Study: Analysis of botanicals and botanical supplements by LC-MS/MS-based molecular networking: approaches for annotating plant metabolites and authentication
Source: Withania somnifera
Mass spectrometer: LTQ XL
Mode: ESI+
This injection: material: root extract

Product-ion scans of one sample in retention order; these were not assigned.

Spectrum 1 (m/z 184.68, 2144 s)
m/e  I(rel)
138.86  0.086
139.88  0.075
140.88  0.703
141.88  0.104
142.74  0.273
143.90  1.000
155.02  0.049
155.88  0.085
156.90  0.056
163.78  0.146
165.89  0.075
166.86  0.078
170.04  0.058

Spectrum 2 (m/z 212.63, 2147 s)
m/e  I(rel)
151.81  0.056
153.97  0.063
154.90  0.093
155.84  0.044
156.85  0.058
168.95  0.095
169.96  0.052
170.85  0.438
171.84  1.000
184.01  0.096
185.03  0.082
191.72  0.205
193.99  0.107
194.99  0.202

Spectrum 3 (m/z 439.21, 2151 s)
m/e  I(rel)
209.05  0.162
223.01  0.134
267.02  0.735
281.12  0.169
293.31  0.136
295.16  0.239
335.18  0.138
337.12  0.268
351.09  0.338
365.16  0.212
378.31  0.233
379.14  0.270
381.08  1.000
392.96  0.216
395.22  0.137
398.14  0.669
403.23  0.184
421.22  0.854

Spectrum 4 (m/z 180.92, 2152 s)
m/e  I(rel)
120.95  0.047
122.88  0.087
134.88  0.075
136.90  0.054
138.68  0.136
139.80  1.000
159.98  0.051
163.01  0.150

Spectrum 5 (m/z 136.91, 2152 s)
m/e  I(rel)
81.01  0.109
92.90  0.084
94.82  0.985
95.72  1.000
106.93  0.044
108.43  0.108
109.05  0.656
111.75  0.053
116.06  0.075
119.01  0.183
137.01  0.266

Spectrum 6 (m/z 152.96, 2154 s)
m/e  I(rel)
92.93  0.094
94.86  0.047
108.87  0.063
111.01  0.308
111.82  1.000
124.90  0.059
131.86  0.043
134.98  0.174

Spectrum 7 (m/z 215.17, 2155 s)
m/e  I(rel)
155.12  0.048
156.96  0.120
168.69  0.050
173.21  0.189
173.87  1.000
187.08  0.096
194.47  0.115
195.13  0.049
196.82  0.160

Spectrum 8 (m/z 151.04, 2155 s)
m/e  I(rel)
92.94  0.061
94.93  0.126
104.91  0.044
106.92  0.096
108.99  0.296
109.78  1.000
123.04  0.353
129.86  0.080
130.50  0.046
132.91  0.196

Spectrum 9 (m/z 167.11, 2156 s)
m/e  I(rel)
106.94  0.065
108.95  0.094
110.89  0.058
120.96  0.114
122.80  0.115
124.98  0.121
125.76  1.000
138.93  0.092
146.60  0.052
149.02  0.175

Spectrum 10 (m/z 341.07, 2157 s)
m/e  I(rel)
136.96  0.063
168.88  0.071
181.05  0.082
196.98  0.084
209.00  0.090
253.17  0.151
267.11  0.104
269.15  0.058
279.23  0.068
280.22  0.056
281.06  0.064
283.05  0.222
295.10  0.213
296.08  0.142
296.97  0.107
299.76  1.000
320.27  0.103
322.99  0.963

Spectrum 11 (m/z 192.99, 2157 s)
m/e  I(rel)
133.04  0.041
134.98  0.049
146.98  0.068
151.02  0.153
151.80  1.000
164.97  0.048
172.34  0.048
174.99  0.182

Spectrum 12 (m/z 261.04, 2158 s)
m/e  I(rel)
179.10  0.082
187.05  0.084
199.32  0.149
200.10  1.000
201.06  0.130
202.97  0.213
205.03  0.160
214.84  0.185
216.99  0.264
218.89  0.098
219.95  0.560
232.00  0.116
232.97  0.155
238.00  0.085
240.18  0.274
243.10  0.652
251.96  0.097
261.14  0.419

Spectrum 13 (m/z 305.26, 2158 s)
m/e  I(rel)
133.08  0.059
217.02  0.064
235.03  0.091
244.13  0.119
245.03  0.068
246.98  0.137
258.95  0.319
260.97  0.092
263.78  1.000
264.82  0.245
269.05  0.146
274.94  0.075
277.06  0.077
281.95  0.069
284.08  0.201
286.98  0.576
302.84  0.075
305.16  0.383

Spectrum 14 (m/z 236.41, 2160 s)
m/e  I(rel)
163.02  0.051
166.88  0.045
176.15  0.053
179.00  0.239
180.12  0.192
184.23  0.066
189.89  0.073
191.89  0.069
192.81  0.044
194.25  0.170
194.90  1.000
195.93  0.145
207.85  0.210
209.11  0.041
215.50  0.176
216.13  0.067
217.90  0.239
218.93  0.108

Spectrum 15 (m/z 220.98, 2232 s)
m/e  I(rel)
72.85  1.000
133.00  0.058
136.89  0.069
146.91  0.041
160.96  0.061
165.09  0.080
178.94  0.041
193.08  0.076
203.10  0.157
204.16  0.119
204.98  0.814
206.08  0.260
221.01  0.093

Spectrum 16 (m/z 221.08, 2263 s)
m/e  I(rel)
72.80  1.000
136.94  0.079
165.04  0.088
178.96  0.053
193.03  0.077
203.06  0.045
205.05  0.758
205.98  0.182
207.00  0.040
221.00  0.102
